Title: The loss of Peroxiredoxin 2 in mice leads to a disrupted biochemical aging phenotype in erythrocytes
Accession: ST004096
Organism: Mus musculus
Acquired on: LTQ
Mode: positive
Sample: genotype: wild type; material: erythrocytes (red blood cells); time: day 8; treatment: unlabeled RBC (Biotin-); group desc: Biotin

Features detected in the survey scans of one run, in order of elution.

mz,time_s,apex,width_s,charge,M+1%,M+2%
303.2,204,1.3e4,6,-,-,-
336.9,204,1.1e4,6,-,-,-
211.0,204,3.0e4,4,-,-,-
302.1,204,1.1e4,10,-,-,-
209.1,205,3.4e4,26,-,-,-
193.2,205,1.7e4,21,-,-,-
608.3,205,4.7e4,2,1,19,7
192.1,205,4.4e4,3,-,-,-
175.0,205,3.6e4,35,-,-,-
146.1,206,2.7e4,3,-,-,-
410.2,206,2.5e4,11,-,-,-
378.1,206,3.3e4,2,-,-,-
622.3,206,1.9e4,3,1,32,-
379.0,206,1.6e4,2,1,40,-
377.3,206,1.4e4,3,-,-,-
361.2,206,1.1e4,2,-,-,-
174.1,207,4.3e4,21,-,-,-
805.3,207,1.2e4,7,-,-,-
336.5,207,1.1e4,3,-,-,-
810.9,208,1.7e4,14,-,-,-
129.1,208,5.0e4,35,-,-,-
177.0,208,2.9e4,47,-,-,-
158.2,208,2.5e4,8,-,-,-
385.3,208,1.4e4,6,-,-,-
176.1,208,3.6e4,7,-,-,-
261.1,208,1.1e4,11,-,-,-
411.7,209,5.2e4,7,1,23,-
159.1,209,3.1e4,22,-,-,-
128.2,209,2.7e4,4,-,-,-
119.1,209,2.1e4,31,-,-,-
411.1,210,5.8e4,7,-,-,-
464.0,210,1.8e4,3,1,39,-
252.1,210,1.3e4,5,-,-,-
652.3,211,2.9e4,2,1,25,-
335.2,211,2.3e4,2,-,-,-
141.2,211,2.2e4,8,-,-,-
134.2,211,1.8e4,22,-,-,-
441.1,211,1.5e4,2,-,-,-
336.0,211,1.1e4,2,-,-,-
373.3,211,9.9e3,4,-,-,-
394.5,211,8.0e4,6,-,-,-
178.1,211,3.0e4,35,-,-,-
342.2,211,1.8e4,2,-,-,-
101.2,211,1.5e4,21,-,-,-
163.1,211,3.0e4,48,-,-,-
409.3,212,1.6e4,6,-,-,-
370.3,212,1.4e4,2,-,-,-
390.4,212,1.2e4,6,-,-,-
337.0,212,1.0e4,3,-,-,-
301.2,212,2.3e4,5,-,-,-
311.2,212,2.0e4,4,-,-,-
297.3,212,1.9e4,2,-,-,-
420.2,212,1.8e4,3,1,30,-
330.8,212,1.8e4,5,-,-,-
389.5,212,1.5e4,4,-,-,-
282.1,212,1.2e4,5,-,-,-
340.3,212,9.7e3,7,-,-,-
448.0,213,5.8e4,4,-,-,-
448.9,213,4.5e4,4,-,-,-
220.1,213,3.4e4,3,-,-,-
379.4,213,2.9e4,4,-,-,-
599.9,213,2.5e4,4,-,-,-
429.1,213,1.8e4,4,-,-,-
308.1,213,1.8e4,7,-,-,-
450.5,213,1.7e4,1,-,-,-
432.2,213,1.4e4,5,-,-,-
614.0,213,1.0e4,3,-,-,-
384.0,213,8.2e4,2,1,32,19
580.1,213,7.7e4,2,1,38,12
596.9,213,7.6e4,3,-,-,-
448.3,213,6.8e4,3,-,-,-
594.9,213,5.6e4,2,-,-,-
241.0,213,5.0e4,3,-,-,-
611.0,213,3.3e4,3,-,-,-
612.0,213,2.5e4,3,-,-,-
233.1,213,2.1e4,24,-,-,-
221.1,213,2.1e4,7,-,-,-
430.3,213,2.1e4,2,-,-,-
563.0,213,2.0e4,2,-,-,-
603.8,213,1.9e4,3,-,-,-
306.3,213,1.8e4,3,-,-,-
309.0,213,1.5e4,3,-,-,-
262.5,213,1.1e4,4,-,-,-
108.2,213,9.7e3,3,-,-,-
219.1,214,7.3e4,3,-,-,-
316.1,214,6.0e4,2,-,-,-
597.8,214,5.5e4,3,1,35,-
425.2,214,5.4e4,2,-,-,-
427.2,214,4.4e4,3,1,45,-
358.8,214,3.1e4,3,-,-,-
451.4,214,2.7e4,2,-,-,-
407.4,214,2.5e4,3,-,-,-
759.8,214,1.9e4,2,1,51,-
607.0,214,1.8e4,3,-,-,-
374.4,214,1.8e4,3,-,-,-
604.8,214,1.8e4,2,-,-,-
592.2,214,1.7e4,3,-,-,-
450.8,214,1.6e4,2,-,-,-
602.5,214,1.2e4,4,-,-,-
836.0,214,1.0e4,3,-,-,-
423.1,214,8.1e4,2,-,-,-
445.0,214,7.9e4,4,-,-,-
596.0,214,7.8e4,2,-,-,-
593.9,214,5.7e4,2,-,-,-
415.2,214,5.3e4,2,-,-,-
464.0,214,5.2e4,3,-,-,-
424.2,214,5.0e4,3,-,-,-
426.2,214,4.2e4,3,-,-,-
416.2,214,3.3e4,3,-,-,-
414.0,214,2.9e4,2,-,-,-
578.2,214,2.5e4,2,-,-,-
450.0,214,2.3e4,2,-,-,-
422.2,214,2.1e4,3,-,-,-
590.9,214,1.9e4,3,-,-,-
605.9,214,1.8e4,2,-,-,-
265.1,214,1.7e4,10,-,-,-
606.6,214,1.4e4,2,-,-,-
591.6,214,1.2e4,4,-,-,-
452.9,214,1.2e4,4,-,-,-
593.1,214,3.9e4,2,-,-,-
413.3,214,2.5e4,3,-,-,-
443.8,214,2.3e4,2,-,-,-
337.1,214,1.4e4,5,-,-,-
758.5,214,1.3e4,4,-,-,-
810.2,214,1.0e4,4,-,-,-
296.9,215,3.5e4,3,-,-,-
431.0,215,2.5e4,2,-,-,-
289.1,215,2.3e4,2,-,-,-
295.8,215,2.0e4,3,-,-,-
291.1,215,2.0e4,1,-,-,-
398.3,215,1.2e4,5,-,-,-
429.9,215,1.2e4,1,-,-,-
332.6,215,1.1e4,4,-,-,-
134.2,215,7.8e4,4,-,-,-
311.9,215,3.6e4,1,-,-,-
357.3,215,3.5e4,1,-,-,-
297.9,215,2.7e4,3,-,-,-
313.0,215,2.7e4,7,-,-,-
225.1,215,2.3e4,11,-,-,-
307.1,215,1.5e4,17,-,-,-
696.4,215,1.5e4,1,-,-,-
140.2,215,1.3e4,5,-,-,-
348.8,215,1.1e4,2,-,-,-
811.7,215,1.1e4,7,-,-,-
364.2,215,2.5e4,2,1,36,-
164.1,216,5.6e4,75,-,-,-
411.3,216,5.4e4,9,-,-,-
329.0,216,1.5e4,6,-,-,-
141.2,217,1.9e4,16,-,-,-
300.1,217,1.7e4,3,-,-,-
343.2,218,5.1e4,2,-,-,-
329.3,218,2.4e4,11,-,-,-
344.2,218,2.2e4,2,-,-,-
408.9,218,2.1e4,6,-,-,-
379.2,219,4.3e4,2,1,22,-
408.5,219,1.5e4,2,-,-,-
454.0,219,1.5e4,4,-,-,-
382.2,219,1.1e4,2,-,-,-
378.2,219,3.5e4,2,-,-,-
370.6,219,1.3e4,2,-,-,-
308.9,219,1.2e4,2,-,-,-
274.1,219,1.1e4,21,-,-,-
362.2,219,9.8e3,3,-,-,-
464.0,220,3.0e4,2,-,-,-
485.1,220,9.9e3,7,1,45,-
347.3,220,9.8e3,3,-,-,-
145.1,220,2.8e4,10,-,-,-
386.3,220,2.2e4,3,1,38,-
162.1,220,2.1e4,23,-,-,-
412.6,220,2.0e4,2,-,-,-
506.2,220,1.0e4,3,1,51,-
191.1,221,2.7e4,37,-,-,-
811.0,221,2.0e4,5,1,80,-
413.2,221,1.3e4,4,-,-,-
253.1,221,1.2e4,8,-,-,-
409.3,222,1.6e4,3,-,-,-
311.7,222,1.1e4,3,-,-,-
401.3,223,5.3e4,2,-,-,-
319.1,223,2.4e4,2,-,-,-
320.1,223,1.1e4,2,-,-,-
403.4,223,9.9e3,4,-,-,-
408.7,223,3.6e4,2,-,-,-
410.7,223,3.4e4,4,-,-,-
810.5,223,1.6e4,8,-,-,-
176.1,224,2.9e4,40,-,-,-
328.2,224,9.9e3,5,-,-,-
346.2,224,1.3e4,2,-,-,-
121.2,225,2.0e4,35,-,-,-
439.2,225,1.1e4,3,-,-,-
369.4,225,1.0e4,2,-,-,-
362.2,225,1.0e4,3,-,-,-
184.1,225,4.4e4,6,-,-,-
160.2,225,2.6e4,10,-,-,-
337.0,225,1.1e4,5,-,-,-
124.1,226,7.4e4,40,-,-,-
423.3,226,4.5e4,2,1,26,-
240.1,226,3.9e4,2,-,-,-
811.2,226,2.1e4,7,-,-,-
303.0,226,1.1e4,4,-,-,-
429.1,226,1.0e4,3,-,-,-
321.2,227,4.8e4,2,1,28,-
170.1,227,4.0e4,72,-,-,-
315.3,227,3.3e4,4,-,-,-
430.1,227,2.5e4,3,-,-,-
312.0,227,1.7e4,4,-,-,-
262.1,227,1.6e4,5,-,-,-
371.4,227,1.2e4,3,-,-,-
282.0,227,1.2e4,6,-,-,-
428.1,227,1.1e4,3,-,-,-
340.4,227,1.1e4,6,-,-,-
299.0,227,5.2e4,2,-,-,-
410.3,227,4.2e4,6,-,-,-
414.7,227,2.6e4,2,-,-,-
407.3,227,2.1e4,2,-,-,-
415.4,227,2.0e4,3,-,-,-
292.0,227,1.9e4,3,-,-,-
284.2,227,1.7e4,10,-,-,-
293.1,227,1.4e4,3,-,-,-
326.3,227,1.1e4,5,-,-,-
312.8,227,4.6e4,3,-,-,-
163.1,227,3.6e4,60,-,-,-
419.2,227,2.6e4,8,-,-,-
409.9,227,2.3e4,3,-,-,-
281.2,227,2.1e4,3,-,-,-
290.0,227,2.1e4,2,-,-,-
266.0,227,2.0e4,2,-,-,-
399.3,227,1.8e4,6,-,-,-
314.0,227,1.7e4,3,-,-,-
431.1,227,1.5e4,2,-,-,-
414.1,227,1.1e4,4,-,-,-
101.2,228,5.4e4,3,-,-,-
412.3,228,3.1e4,3,1,44,-
311.4,228,2.8e4,2,-,-,-
295.2,228,2.0e4,14,-,-,-
355.3,228,9.9e3,3,-,-,-
327.5,228,9.8e3,3,-,-,-
376.1,229,6.4e4,2,-,-,-
361.2,229,4.8e4,2,-,-,-
383.3,229,4.6e4,2,1,40,-
360.3,229,4.5e4,2,-,-,-
382.3,229,3.5e4,2,-,-,-
362.2,229,2.5e4,2,1,34,-
375.2,229,2.2e4,3,-,-,-
359.3,229,2.1e4,3,-,-,-
345.2,229,1.5e4,2,-,-,-
275.2,229,1.0e4,7,-,-,-
319.0,229,2.5e4,2,-,-,-
254.1,229,2.3e4,2,-,-,-
409.0,229,2.1e4,3,-,-,-
381.2,229,1.4e4,3,-,-,-
385.3,230,2.1e4,12,-,-,-
445.9,230,1.7e4,3,1,33,-
393.1,230,1.3e4,10,-,-,-
336.5,230,1.1e4,4,-,-,-
445.3,230,3.6e4,2,1,12,15
454.8,230,1.3e4,3,-,-,-
398.1,230,1.2e4,5,-,-,-
436.6,230,1.0e4,2,-,-,-
452.2,230,2.3e4,3,-,-,-
392.0,230,2.1e4,2,-,-,-
453.0,230,1.9e4,2,-,-,-
810.9,231,2.9e4,5,-,-,-
804.6,232,1.0e4,4,-,-,-
810.5,232,1.8e4,2,-,-,-
719.0,233,3.4e4,2,-,-,-
467.3,233,3.3e4,2,-,-,-
259.2,233,1.4e4,8,-,-,-
284.1,233,1.2e4,3,-,-,-
811.1,233,2.3e4,3,-,-,-
474.3,233,1.7e4,2,-,-,-
408.3,234,1.3e4,7,-,-,-
189.1,235,4.5e4,3,-,-,-
810.9,235,2.6e4,2,1,73,-
118.2,235,2.5e4,22,-,-,-
242.2,235,2.3e4,4,-,-,-
298.2,235,1.4e4,7,-,-,-
337.1,235,1.2e4,5,-,-,-
356.1,235,1.0e4,2,-,-,-
333.1,235,9.7e3,2,-,-,-
211.1,236,5.6e4,2,-,-,-
305.2,236,1.7e4,3,-,-,-
490.0,236,1.3e4,2,-,-,-
496.3,236,1.8e4,2,1,35,-
432.3,236,1.1e4,2,-,-,-
326.3,237,2.5e4,2,-,-,-
409.3,237,2.4e4,13,-,-,-
308.2,237,1.3e4,4,-,-,-
321.0,237,7.0e4,2,1,33,-
411.2,237,5.8e4,3,-,-,-
303.1,237,5.6e4,2,-,-,-
325.3,237,5.5e4,3,-,-,-
318.1,237,4.6e4,3,-,-,-
304.1,237,2.8e4,3,-,-,-
402.3,237,2.5e4,2,-,-,-
387.3,237,1.6e4,3,-,-,-
404.2,237,1.3e4,2,-,-,-
628.1,237,1.1e4,1,-,-,-
453.5,237,1.0e4,2,-,-,-
717.8,237,9.7e3,2,-,-,-
310.1,237,3.5e4,2,-,-,-
300.2,237,2.7e4,2,-,-,-
386.2,237,2.5e4,2,-,-,-
311.2,237,1.6e4,4,-,-,-
604.0,237,1.6e4,2,-,-,-
603.1,237,1.4e4,2,-,-,-
400.4,237,1.3e4,5,-,-,-
604.9,237,1.0e4,2,-,-,-
317.2,238,1.8e4,2,-,-,-
626.2,238,1.5e4,2,1,63,-
190.1,238,5.6e4,5,-,-,-
471.1,239,5.3e4,3,1,36,-
222.0,239,5.2e4,3,-,-,-
227.1,239,4.5e4,4,-,-,-
511.4,239,3.2e4,2,1,20,-
221.2,239,2.7e4,4,-,-,-
811.3,239,2.7e4,2,-,-,-
384.8,239,1.9e4,3,-,-,-
422.3,239,1.1e4,4,-,-,-
425.2,239,1.0e4,4,-,-,-
518.2,239,1.2e4,2,-,-,-
344.5,239,1.1e4,3,-,-,-
148.3,239,3.6e4,75,-,-,-
408.8,239,1.7e4,7,-,-,-
416.6,239,1.4e4,5,-,-,-
230.1,240,2.6e4,4,-,-,-
333.0,240,1.7e4,2,-,-,-
810.3,241,1.3e4,6,-,-,-
533.2,241,1.3e4,4,1,50,-
525.2,241,1.3e4,5,1,47,-
520.2,241,1.0e4,4,-,-,-
427.0,241,1.2e4,6,-,-,-
411.7,241,5.0e4,13,-,-,-
540.4,241,2.3e4,2,-,-,-
312.0,241,1.1e4,3,-,-,-
390.4,241,1.0e4,7,-,-,-
412.3,242,2.4e4,7,-,-,-
475.8,242,6.3e4,3,1,19,-
359.2,243,1.8e4,2,-,-,-
555.5,244,2.8e4,2,1,37,-
562.1,244,2.2e4,2,-,-,-
474.6,245,3.1e4,2,-,-,-
329.3,245,2.5e4,4,-,-,-
478.3,246,6.2e4,2,-,-,-
577.6,246,2.5e4,3,-,-,-
476.6,246,1.8e4,3,-,-,-
584.7,246,1.3e4,4,1,33,-
296.0,246,1.5e4,16,-,-,-
336.4,246,1.3e4,7,-,-,-
476.2,246,1.4e4,2,-,-,-
332.2,247,2.8e4,2,1,35,-
413.2,247,1.9e4,16,-,-,-
356.1,248,5.6e4,2,1,27,25
599.2,248,1.8e4,2,1,53,-
412.8,248,2.0e4,15,-,-,-
357.1,248,1.3e4,5,-,-,-
423.2,248,1.1e4,2,-,-,-
420.2,248,1.1e4,8,-,-,-
104.2,248,7.2e4,3,-,-,-
270.1,248,2.3e4,4,-,-,-
433.3,248,2.0e4,2,-,-,-
259.2,248,1.8e4,9,-,-,-
269.2,248,1.7e4,18,-,-,-
261.2,248,1.7e4,3,-,-,-
375.4,248,1.5e4,2,-,-,-
824.4,248,1.4e4,2,-,-,-
393.0,248,1.3e4,9,-,-,-
436.1,248,1.3e4,2,-,-,-
140.2,248,1.2e4,7,-,-,-
328.2,248,1.1e4,5,-,-,-
277.2,248,1.0e4,9,-,-,-
386.4,248,1.0e4,12,-,-,-
412.3,249,2.5e4,4,-,-,-
216.1,249,2.5e4,9,-,-,-
294.1,249,1.8e4,2,-,-,-
287.1,249,1.8e4,5,-,-,-
263.1,249,1.4e4,6,-,-,-
409.2,249,2.2e4,10,-,-,-
416.3,249,1.1e4,5,-,-,-
622.0,249,1.0e4,2,-,-,-
331.1,250,2.1e4,9,-,-,-
363.2,250,1.6e4,3,1,38,-
369.3,250,1.5e4,7,-,-,-
373.3,250,1.5e4,2,-,-,-
326.2,250,1.5e4,6,-,-,-
628.3,250,1.4e4,2,-,-,-
431.3,250,1.2e4,5,-,-,-
621.4,250,1.1e4,3,-,-,-
387.3,250,1.1e4,5,-,-,-
355.3,250,1.0e4,5,-,-,-
388.2,250,9.7e3,10,-,-,-
346.2,250,1.2e4,13,-,-,-
604.3,251,9.8e3,4,-,-,-
406.6,251,2.3e4,1,-,-,-
295.3,251,2.2e4,6,-,-,-
605.4,251,1.4e4,3,-,-,-
307.1,251,1.4e4,6,-,-,-
605.0,251,1.1e4,3,-,-,-
194.2,251,6.7e4,4,-,-,-
218.1,251,5.0e4,3,-,-,-
253.3,251,4.4e4,2,-,-,-
